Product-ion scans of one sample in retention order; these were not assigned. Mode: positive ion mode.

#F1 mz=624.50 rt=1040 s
227.199 <16>
355.071 <19>
534.296 <16>
558.178 <8>
605.328 <8>
608.319 <20>
609.318 <13>
610.178 <33>
611.189 <28>
612.186 <14>
614.187 <10>
616.178 <100>
617.182 <42>
618.185 <10>

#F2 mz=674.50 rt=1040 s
227.202 <56>
341.021 <12>
534.295 <33>
616.178 <100>
617.184 <43>
618.183 <14>
651.384 <10>
653.425 <14>
654.131 <19>
655.152 <9>
655.384 <12>
660.416 <9>
661.284 <14>
663.371 <9>

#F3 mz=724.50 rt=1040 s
184.072 <69>
227.200 <100>
534.300 <75>
535.304 <34>
655.135 <43>
701.143 <25>
704.441 <34>
708.429 <35>
710.958 <52>
711.422 <29>
717.554 <25>
719.469 <78>
719.956 <45>
720.461 <53>

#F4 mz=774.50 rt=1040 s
184.071 <47>
227.198 <7>
534.295 <9>
752.432 <6>
758.221 <7>
758.571 <100>
759.245 <8>
759.570 <49>
760.246 <6>
760.576 <31>
761.591 <12>
763.492 <14>
764.002 <5>
766.444 <6>

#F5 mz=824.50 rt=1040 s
534.294 <100>
535.301 <31>
801.332 <40>
806.556 <31>
807.516 <67>
808.488 <53>
808.593 <34>
810.597 <36>
811.324 <24>
811.600 <23>
818.348 <35>
818.470 <26>
820.515 <28>
822.532 <51>

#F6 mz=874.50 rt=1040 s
518.324 <24>
534.299 <100>
535.306 <33>
616.177 <26>
617.174 <17>
851.451 <17>
851.591 <18>
855.402 <20>
864.520 <20>
865.539 <21>
867.418 <26>
869.482 <23>
872.472 <17>
872.570 <18>

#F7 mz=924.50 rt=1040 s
112.895 <16>
387.108 <16>
518.319 <37>
534.293 <100>
535.303 <34>
616.177 <18>
617.192 <17>
868.233 <15>
905.480 <17>
906.334 <17>
912.957 <18>
915.522 <53>
919.582 <19>
922.500 <22>

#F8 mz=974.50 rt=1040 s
459.251 <12>
475.226 <22>
476.227 <13>
518.317 <43>
525.231 <12>
534.288 <100>
535.302 <31>
536.297 <20>
546.292 <11>
616.172 <19>
617.180 <11>
957.561 <15>
958.165 <15>
971.501 <11>

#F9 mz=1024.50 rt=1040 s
518.321 <24>
534.291 <100>
535.291 <34>
536.307 <23>
616.178 <30>
1001.565 <23>
1002.594 <22>
1003.388 <21>
1010.079 <18>
1010.553 <21>
1012.334 <18>
1014.928 <34>
1016.490 <18>
1020.628 <18>

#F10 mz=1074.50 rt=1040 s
496.341 <17>
518.316 <19>
519.317 <14>
534.293 <100>
536.303 <16>
584.313 <31>
1058.652 <14>
1060.538 <19>
1067.993 <14>
1068.658 <16>
1069.642 <13>
1070.054 <21>
1070.381 <17>
1070.512 <16>

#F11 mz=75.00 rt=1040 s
51.022 <4>
53.000 <11>
53.037 <11>
54.004 <3>
58.870 <3>
59.048 <100>
60.050 <15>
60.080 <8>
61.028 <8>
65.040 <3>
69.044 <16>
72.044 <3>
72.078 <3>
73.060 <3>

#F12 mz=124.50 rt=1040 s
58.066 <53>
59.050 <20>
59.073 <18>
65.040 <12>
67.056 <9>
73.065 <12>
77.038 <8>
91.055 <8>
93.062 <9>
114.092 <10>
118.087 <100>
119.088 <8>
121.033 <16>
122.101 <8>

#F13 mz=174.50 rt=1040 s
72.043 <15>
77.037 <24>
91.053 <23>
105.068 <31>
107.048 <21>
121.025 <19>
133.066 <28>
135.044 <39>
135.097 <17>
149.022 <63>
158.154 <100>
159.155 <16>
163.042 <15>
170.101 <17>

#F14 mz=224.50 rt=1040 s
73.064 <26>
77.038 <22>
91.055 <25>
93.070 <29>
141.000 <23>
149.023 <100>
159.065 <37>
165.053 <28>
177.052 <20>
205.159 <86>
206.161 <21>
207.164 <25>
219.171 <45>
220.181 <48>

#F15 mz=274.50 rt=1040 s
57.069 <5>
112.893 <3>
121.025 <4>
149.021 <100>
150.025 <13>
201.044 <3>
205.087 <6>
223.130 <19>
224.140 <3>
239.146 <3>
251.198 <3>
256.298 <11>
265.138 <5>
270.282 <7>

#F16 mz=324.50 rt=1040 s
58.066 <8>
91.054 <26>
92.057 <4>
212.238 <37>
213.243 <8>
295.229 <2>
303.342 <2>
304.301 <100>
305.306 <48>
306.308 <9>
312.330 <3>
314.343 <2>

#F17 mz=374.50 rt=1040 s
85.029 <100>
149.023 <66>
259.187 <27>
285.137 <26>
296.296 <48>
297.301 <32>
327.255 <35>
339.257 <37>
355.072 <49>
363.291 <26>
365.281 <28>
367.186 <37>
367.248 <31>
369.244 <24>

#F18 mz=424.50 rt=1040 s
105.070 <70>
147.076 <20>
397.310 <21>
403.247 <11>
403.324 <12>
405.148 <100>
405.248 <12>
406.147 <32>
407.148 <46>
408.324 <18>
409.325 <12>
415.317 <22>
419.318 <11>
422.338 <13>

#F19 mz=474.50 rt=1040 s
125.000 <3>
184.073 <100>
185.076 <11>
341.018 <2>

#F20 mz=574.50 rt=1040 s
104.107 <8>
184.074 <26>
227.200 <13>
499.229 <5>
525.240 <7>
552.346 <10>
553.321 <6>
558.300 <25>
559.303 <12>
562.335 <6>
568.336 <11>
570.358 <100>
571.361 <39>
572.365 <8>

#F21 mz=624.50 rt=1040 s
227.202 <15>
355.072 <19>
534.299 <16>
549.233 <6>
608.314 <28>
609.310 <15>
609.399 <9>
610.187 <25>
611.185 <18>
612.180 <11>
614.189 <10>
616.180 <100>
617.179 <44>
618.185 <9>

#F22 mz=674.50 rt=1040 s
227.203 <53>
429.096 <11>
534.292 <24>
610.141 <12>
616.181 <100>
617.182 <44>
618.196 <12>
653.432 <16>
653.934 <11>
654.133 <24>
661.277 <12>
663.274 <10>
664.416 <10>
672.150 <12>

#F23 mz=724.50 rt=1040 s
184.072 <38>
227.198 <52>
534.294 <43>
701.138 <35>
701.372 <28>
701.555 <30>
704.454 <25>
706.362 <26>
708.424 <36>
711.437 <25>
717.357 <27>
719.468 <100>
719.971 <68>
720.475 <39>

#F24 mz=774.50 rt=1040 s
184.074 <49>
227.200 <9>
534.300 <10>
737.459 <6>
758.213 <12>
758.573 <100>
759.229 <8>
759.573 <57>
760.232 <7>
760.577 <34>
761.588 <14>
763.496 <8>
763.997 <7>
765.487 <6>

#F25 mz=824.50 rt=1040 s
518.324 <35>
534.300 <100>
535.309 <43>
806.552 <40>
807.531 <40>
808.490 <29>
808.568 <48>
809.586 <32>
810.598 <65>
818.370 <36>
819.466 <60>
820.528 <47>
821.489 <32>
822.539 <69>

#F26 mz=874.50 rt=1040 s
387.098 <16>
518.325 <22>
534.298 <100>
535.304 <31>
584.305 <14>
602.474 <18>
604.472 <15>
616.182 <33>
646.472 <17>
854.471 <15>
860.303 <15>
862.537 <19>
868.441 <15>
871.554 <17>

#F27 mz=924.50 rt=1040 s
534.296 <100>
535.303 <23>
608.287 <18>
616.177 <32>
678.402 <23>
696.390 <18>
824.274 <21>
898.185 <19>
908.272 <21>
912.406 <21>
914.532 <28>
915.510 <27>
917.456 <32>
922.010 <30>

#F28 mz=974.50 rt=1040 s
518.319 <35>
534.299 <100>
535.298 <41>
616.170 <20>
694.399 <18>
904.229 <18>
952.605 <18>
954.646 <21>
956.541 <21>
956.963 <20>
957.537 <22>
966.538 <17>
971.431 <24>
972.125 <20>

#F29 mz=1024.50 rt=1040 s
496.333 <21>
534.293 <100>
535.298 <28>
536.307 <22>
616.168 <24>
1001.557 <38>
1001.691 <22>
1008.437 <23>
1010.632 <19>
1014.503 <26>
1014.658 <26>
1015.663 <37>
1017.585 <23>
1022.699 <19>

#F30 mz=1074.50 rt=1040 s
534.295 <100>
535.298 <36>
536.300 <20>
1053.606 <24>
1054.694 <29>
1059.925 <17>
1060.683 <29>
1062.537 <21>
1063.067 <18>
1063.623 <27>
1065.588 <51>
1066.680 <18>
1068.627 <17>
1070.519 <24>

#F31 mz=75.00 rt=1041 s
51.022 <5>
53.002 <21>
53.037 <3>
55.056 <3>
56.048 <3>
58.865 <3>
59.048 <100>
60.049 <14>
60.079 <7>
61.037 <14>
69.044 <22>
70.062 <4>
72.040 <3>

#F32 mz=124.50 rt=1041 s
58.065 <85>
59.049 <20>
59.072 <22>
65.038 <25>
72.080 <9>
73.064 <10>
77.037 <17>
91.052 <9>
109.010 <8>
114.091 <13>
118.086 <100>
119.088 <9>
121.034 <9>
122.097 <10>

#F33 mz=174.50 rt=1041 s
115.054 <17>
121.031 <15>
133.064 <26>
135.044 <52>
135.105 <20>
143.084 <22>
145.100 <22>
149.024 <77>
150.032 <20>
156.089 <18>
158.155 <100>
162.114 <28>
163.039 <16>
170.099 <17>

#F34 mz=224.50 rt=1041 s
73.064 <32>
91.054 <27>
93.069 <44>
95.085 <31>
145.102 <27>
147.119 <23>
149.022 <100>
159.064 <35>
165.056 <35>
177.054 <37>
205.159 <100>
217.109 <22>
219.173 <30>
220.183 <41>

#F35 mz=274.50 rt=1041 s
57.070 <4>
121.029 <4>
149.025 <100>
150.028 <9>
197.120 <2>
201.049 <3>
205.087 <7>
223.135 <12>
251.204 <3>
256.302 <13>
257.304 <3>
265.140 <3>
270.283 <3>
270.316 <2>

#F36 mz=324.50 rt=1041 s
58.066 <5>
91.055 <17>
212.238 <28>
213.241 <5>
304.300 <100>
305.303 <38>
306.306 <6>

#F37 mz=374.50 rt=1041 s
85.029 <94>
105.069 <34>
129.055 <20>
149.023 <71>
296.294 <100>
327.255 <25>
339.257 <26>
351.209 <29>
355.074 <22>
363.147 <21>
365.155 <40>
365.286 <28>
367.247 <39>
372.301 <22>

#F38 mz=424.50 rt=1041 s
105.068 <59>
121.063 <11>
147.078 <13>
397.307 <21>
400.325 <11>
405.144 <100>
406.148 <28>
407.141 <42>
408.145 <12>
408.323 <12>
409.293 <16>
411.275 <12>
415.317 <16>
416.324 <11>

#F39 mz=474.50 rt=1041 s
125.001 <3>
184.074 <100>
185.078 <8>
445.123 <2>

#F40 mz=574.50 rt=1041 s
104.107 <6>
184.075 <27>
227.203 <14>
552.345 <8>
555.229 <5>
558.300 <19>
559.307 <6>
560.312 <6>
561.325 <6>
568.346 <9>
569.323 <8>
570.361 <100>
571.362 <37>
572.366 <11>

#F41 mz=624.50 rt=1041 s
227.202 <16>
355.075 <19>
534.296 <16>
557.163 <12>
608.311 <40>
609.316 <15>
610.179 <25>
611.182 <25>
612.180 <12>
614.186 <10>
615.185 <7>
616.178 <100>
617.180 <41>
618.184 <9>

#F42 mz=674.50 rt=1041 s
227.200 <48>
341.021 <13>
534.295 <16>
610.144 <10>
616.177 <100>
617.174 <45>
618.180 <11>
653.422 <15>
653.935 <11>
654.132 <20>
655.147 <10>
655.390 <10>
667.427 <10>
672.154 <10>

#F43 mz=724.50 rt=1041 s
184.073 <52>
227.199 <100>
534.286 <48>
616.167 <38>
701.138 <33>
701.390 <26>
704.435 <48>
707.421 <25>
710.949 <39>
714.382 <24>
718.382 <25>
719.465 <60>
719.979 <62>
720.464 <31>

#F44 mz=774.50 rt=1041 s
184.074 <46>
227.203 <8>
534.298 <9>
535.302 <5>
616.182 <6>
752.440 <6>
758.216 <8>
758.576 <100>
759.577 <57>
760.223 <9>
760.591 <27>
761.585 <9>
763.502 <10>
767.572 <5>

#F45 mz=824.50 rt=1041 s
184.074 <54>
518.323 <53>
534.296 <95>
535.308 <47>
806.554 <60>
808.526 <58>
808.612 <42>
810.608 <47>
811.620 <45>
813.493 <31>
818.369 <78>
819.380 <36>
820.529 <46>
822.543 <100>

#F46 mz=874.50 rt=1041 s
518.330 <29>
534.296 <100>
535.298 <53>
584.309 <28>
616.174 <31>
617.179 <36>
850.590 <41>
855.503 <39>
859.509 <24>
859.786 <29>
860.551 <31>
861.328 <35>
862.527 <39>
869.474 <58>

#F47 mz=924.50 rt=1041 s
518.324 <33>
534.294 <100>
535.310 <33>
616.463 <33>
694.391 <24>
766.309 <34>
901.381 <33>
905.458 <41>
907.237 <27>
907.330 <27>
907.551 <25>
909.279 <29>
911.555 <25>
921.998 <36>

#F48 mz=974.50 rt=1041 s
470.574 <18>
518.326 <21>
534.292 <100>
535.294 <33>
616.185 <26>
951.455 <19>
957.546 <19>
961.452 <22>
962.190 <25>
964.166 <32>
964.545 <20>
965.474 <19>
965.609 <25>
966.635 <20>

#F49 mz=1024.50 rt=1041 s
518.330 <21>
534.300 <100>
535.303 <29>
616.184 <39>
1001.591 <24>
1002.590 <29>
1003.398 <23>
1004.581 <20>
1008.347 <18>
1008.585 <22>
1009.537 <35>
1012.474 <18>
1015.100 <18>
1015.518 <20>

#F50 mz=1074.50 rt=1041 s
518.310 <25>
534.294 <100>
535.302 <41>
1052.019 <29>
1052.573 <25>
1053.556 <45>
1056.554 <31>
1059.536 <37>
1062.320 <49>
1065.376 <33>
1068.692 <37>
1070.513 <29>
1070.688 <31>
1072.589 <25>

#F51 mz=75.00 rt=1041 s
53.003 <15>
53.039 <6>
55.055 <4>
56.047 <4>
58.028 <10>
59.050 <100>
60.050 <16>
60.081 <2>
61.034 <18>
69.045 <47>
70.067 <7>
72.045 <3>
72.082 <2>

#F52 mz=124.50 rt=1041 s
55.055 <6>
58.065 <64>
59.051 <31>
59.073 <19>
65.039 <15>
72.080 <14>
73.065 <11>
77.039 <8>
91.056 <7>
93.064 <8>
118.086 <100>
119.084 <7>
121.029 <16>
122.096 <5>

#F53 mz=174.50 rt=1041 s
73.065 <19>
102.090 <24>
105.067 <24>
107.083 <18>
133.063 <17>
134.071 <15>
135.041 <67>
149.023 <61>
152.143 <17>
158.098 <20>
158.153 <100>
162.113 <24>
163.039 <19>
163.133 <16>

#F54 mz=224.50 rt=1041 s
77.039 <24>
91.055 <36>
93.070 <38>
95.086 <26>
121.066 <27>
140.999 <25>
149.025 <100>
159.068 <49>
165.060 <35>
205.159 <85>
206.160 <28>
214.094 <35>
217.110 <55>
222.115 <42>

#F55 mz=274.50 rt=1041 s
57.069 <3>
121.029 <3>
145.097 <2>
149.023 <100>
150.027 <10>
201.048 <2>
205.087 <8>
223.135 <8>
251.197 <3>
254.243 <2>
256.298 <15>
265.142 <4>
270.278 <4>
270.316 <2>

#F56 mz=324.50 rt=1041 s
58.066 <5>
91.055 <19>
212.237 <23>
213.238 <4>
304.300 <100>
305.303 <36>
306.304 <6>
312.325 <2>
314.345 <2>

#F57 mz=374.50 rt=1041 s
85.027 <82>
105.067 <33>
129.053 <22>
149.022 <82>
296.292 <100>
327.258 <26>
339.252 <32>
341.091 <20>
353.121 <18>
360.209 <19>
363.147 <24>
365.298 <32>
367.185 <20>
369.169 <51>

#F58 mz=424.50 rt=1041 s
105.069 <73>
121.065 <17>
147.078 <15>
397.311 <17>
405.149 <100>
406.153 <26>
407.148 <37>
408.147 <10>
408.330 <15>
409.309 <9>
411.251 <8>
412.279 <8>
414.267 <9>
415.317 <18>

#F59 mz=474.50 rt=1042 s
104.107 <2>
125.001 <3>
184.074 <100>
185.077 <11>
313.278 <2>
341.019 <3>
445.120 <3>

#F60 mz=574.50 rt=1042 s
184.074 <33>
227.201 <15>
551.328 <7>
552.346 <14>
553.321 <5>
555.282 <6>
558.294 <15>
559.484 <6>
561.324 <7>
568.333 <9>
569.327 <11>
570.356 <100>
571.365 <42>
572.365 <7>

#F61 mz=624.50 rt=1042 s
227.199 <20>
355.069 <17>
534.292 <14>
557.164 <12>
608.310 <33>
609.316 <20>
609.405 <8>
610.177 <29>
611.185 <21>
612.178 <16>
614.179 <11>
616.175 <100>
617.177 <42>
618.175 <11>

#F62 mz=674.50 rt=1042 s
227.199 <63>
429.092 <16>
534.298 <20>
535.301 <14>
616.178 <100>
617.174 <56>
618.189 <19>
644.911 <15>
653.433 <17>
653.927 <16>
654.146 <20>
657.340 <15>
667.404 <14>
672.162 <15>

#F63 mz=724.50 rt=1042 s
184.073 <67>
227.199 <100>
228.202 <23>
534.294 <42>
655.126 <39>
701.175 <37>
701.547 <23>
704.420 <29>
710.955 <28>
711.446 <25>
719.460 <67>
719.971 <43>
720.471 <40>
722.434 <29>

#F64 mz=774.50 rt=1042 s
184.075 <35>
227.200 <6>
534.297 <10>
756.099 <5>
758.230 <7>
758.576 <100>
759.575 <55>
760.584 <38>
761.593 <13>
763.495 <9>
764.006 <5>
766.432 <5>
766.570 <5>
772.541 <5>

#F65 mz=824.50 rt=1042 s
184.073 <52>
534.293 <89>
535.296 <35>
804.430 <53>
807.492 <47>
807.570 <38>
808.493 <61>
810.605 <54>
811.460 <29>
818.365 <100>
819.369 <52>
820.536 <45>
821.533 <48>
822.549 <41>

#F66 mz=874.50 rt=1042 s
475.217 <25>
534.299 <100>
535.301 <32>
616.179 <56>
796.517 <33>
853.475 <41>
854.499 <29>
855.454 <33>
856.488 <53>
857.531 <29>
859.186 <27>
859.410 <35>
860.556 <27>
862.521 <37>

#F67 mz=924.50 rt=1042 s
534.295 <100>
535.308 <24>
617.179 <27>
690.401 <22>
905.502 <38>
906.278 <22>
908.253 <29>
909.535 <27>
910.540 <24>
913.503 <49>
915.305 <20>
915.552 <20>
916.575 <22>
922.025 <22>

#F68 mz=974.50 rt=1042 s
475.229 <19>
486.544 <18>
518.320 <56>
534.291 <100>
535.292 <19>
692.377 <31>
698.376 <20>
956.367 <17>
957.540 <41>
958.473 <17>
959.518 <29>
962.539 <30>
964.160 <18>
964.424 <17>

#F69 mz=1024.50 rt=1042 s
534.301 <100>
535.302 <39>
558.294 <35>
616.183 <65>
1001.574 <58>
1002.565 <21>
1005.561 <20>
1006.519 <29>
1007.453 <27>
1009.674 <24>
1019.435 <27>
1019.618 <35>
1019.972 <20>
1021.475 <27>

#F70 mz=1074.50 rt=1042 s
475.223 <26>
518.303 <30>
534.293 <100>
535.293 <37>
616.170 <38>
928.208 <20>
1053.467 <26>
1059.573 <26>
1060.548 <39>
1062.626 <39>
1067.614 <34>
1068.710 <56>
1069.534 <22>
1072.575 <22>

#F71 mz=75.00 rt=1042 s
53.002 <18>
53.037 <8>
57.072 <5>
58.067 <5>
59.050 <100>
60.054 <3>
60.082 <4>
61.042 <5>
67.054 <6>
69.045 <12>
70.066 <2>
73.066 <4>

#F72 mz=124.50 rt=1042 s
57.070 <8>
58.065 <55>
59.050 <37>
59.073 <26>
65.039 <18>
72.082 <16>
73.065 <11>
77.040 <6>
91.053 <17>
109.012 <7>
114.091 <10>
118.087 <100>
119.088 <8>
121.030 <16>

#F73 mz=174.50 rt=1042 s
72.046 <13>
91.054 <16>
105.070 <24>
107.052 <21>
115.056 <17>
133.068 <18>
135.045 <31>
149.025 <54>
157.095 <14>
158.156 <100>
159.157 <18>
160.098 <14>
162.110 <19>
163.041 <14>

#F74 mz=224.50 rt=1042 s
91.056 <26>
93.070 <31>
143.087 <17>
145.102 <26>
149.026 <100>
165.057 <29>
173.087 <18>
205.161 <68>
206.163 <26>
207.165 <29>
211.174 <18>
219.185 <18>
220.180 <34>
222.112 <21>

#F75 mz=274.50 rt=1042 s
57.069 <4>
121.028 <5>
149.023 <100>
150.026 <13>
197.120 <3>
201.045 <4>
205.087 <7>
223.131 <9>
251.199 <3>
255.198 <4>
256.300 <17>
257.305 <5>
265.148 <2>
270.303 <8>

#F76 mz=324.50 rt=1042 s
58.065 <5>
91.054 <16>
212.237 <23>
213.238 <3>
277.214 <2>
304.298 <100>
305.301 <33>
306.302 <5>

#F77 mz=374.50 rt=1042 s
85.027 <60>
105.068 <24>
129.051 <19>
149.022 <47>
296.294 <100>
327.255 <20>
333.276 <22>
339.248 <21>
351.208 <25>
355.072 <26>
365.289 <30>
367.189 <22>
367.242 <33>
369.169 <23>

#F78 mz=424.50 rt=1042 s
105.069 <71>
121.065 <13>
147.081 <11>
179.108 <9>
397.308 <26>
400.338 <9>
405.148 <100>
406.149 <26>
407.137 <53>
408.151 <8>
408.320 <15>
409.278 <13>
415.320 <19>
421.334 <8>

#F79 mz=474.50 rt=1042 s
104.106 <2>
124.999 <3>
184.072 <100>
185.076 <12>
341.016 <3>
445.119 <2>

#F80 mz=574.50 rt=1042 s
104.106 <7>
184.073 <27>
227.200 <17>
552.337 <10>
553.339 <9>
555.244 <14>
558.295 <21>
559.299 <10>
565.362 <7>
568.336 <7>
569.327 <11>
570.355 <100>
571.360 <38>
572.361 <9>

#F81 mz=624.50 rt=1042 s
227.199 <19>
355.069 <20>
534.298 <16>
557.169 <9>
608.310 <38>
609.309 <15>
610.182 <28>
611.184 <18>
612.183 <11>
614.180 <13>
615.431 <12>
616.179 <100>
617.176 <48>
618.186 <13>

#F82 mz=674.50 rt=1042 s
133.088 <14>
227.203 <63>
429.092 <17>
534.297 <17>
616.179 <100>
617.177 <49>
618.184 <15>
653.438 <24>
654.135 <30>
655.344 <13>
657.368 <12>
660.431 <13>
661.305 <15>
666.930 <12>

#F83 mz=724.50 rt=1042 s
184.074 <57>
227.201 <100>
616.184 <39>
655.137 <36>
701.548 <47>
707.398 <26>
710.955 <32>
711.454 <33>
713.364 <28>
717.373 <35>
719.461 <59>
719.977 <42>
720.472 <49>
722.436 <31>

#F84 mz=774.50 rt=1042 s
184.072 <44>
227.200 <5>
534.294 <6>
616.177 <5>
752.455 <6>
755.494 <5>
758.238 <6>
758.569 <100>
759.216 <6>
759.576 <46>
760.577 <31>
761.585 <15>
763.987 <7>
770.500 <6>

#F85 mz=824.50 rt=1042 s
184.072 <33>
534.293 <58>
806.564 <25>
807.530 <35>
808.490 <27>
808.554 <27>
810.603 <51>
811.631 <24>
815.354 <29>
816.413 <24>
818.358 <100>
819.364 <42>
820.526 <64>
822.535 <52>

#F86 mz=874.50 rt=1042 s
518.308 <38>
534.300 <100>
584.315 <38>
616.196 <30>
617.168 <32>
855.523 <28>
861.466 <49>
862.542 <31>
865.518 <29>
866.495 <29>
867.593 <29>
868.467 <37>
869.503 <39>
871.496 <29>

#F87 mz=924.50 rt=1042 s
470.573 <30>
518.316 <27>
534.297 <100>
660.403 <27>
676.415 <28>
694.386 <29>
754.359 <26>
905.986 <40>
906.463 <37>
907.465 <30>
908.209 <31>
913.500 <55>
922.022 <47>
922.477 <44>

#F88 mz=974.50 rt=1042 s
534.294 <100>
535.305 <24>
694.371 <33>
846.211 <31>
916.186 <25>
957.547 <32>
958.174 <21>
960.226 <23>
963.294 <21>
963.496 <36>
964.164 <32>
964.595 <39>
967.457 <21>
972.462 <25>

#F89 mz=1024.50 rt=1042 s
534.295 <100>
535.291 <21>
616.182 <26>
972.117 <42>
974.136 <27>
985.359 <30>
1001.577 <47>
1002.577 <23>
1004.376 <20>
1008.129 <21>
1008.611 <21>
1010.870 <24>
1022.592 <21>
1024.500 <26>

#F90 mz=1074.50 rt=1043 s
534.290 <100>
535.298 <38>
990.139 <37>
1050.828 <38>
1051.611 <42>
1053.796 <38>
1054.622 <38>
1056.273 <38>
1062.586 <47>
1062.962 <34>
1063.610 <34>
1065.624 <38>
1068.684 <85>
1069.651 <58>

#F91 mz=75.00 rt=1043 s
51.022 <7>
53.001 <12>
53.037 <4>
55.053 <3>
58.868 <5>
59.048 <100>
60.045 <10>
60.085 <3>
61.027 <11>
65.039 <4>
67.051 <3>
69.042 <27>
70.064 <6>
72.079 <6>

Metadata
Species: Homo sapiens
Acquired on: TripleTOF 5600+
Study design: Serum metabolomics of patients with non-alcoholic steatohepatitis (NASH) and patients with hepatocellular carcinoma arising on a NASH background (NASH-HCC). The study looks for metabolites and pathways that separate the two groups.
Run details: material: serum; clinical group: NASH without carcinoma; method: SWATH positive mode
Study: Metabolomics and Lipidomics Screening Reveal Reprogrammed Signaling Pathways toward Cancer Development in Non-Alcoholic Steatohepatitis
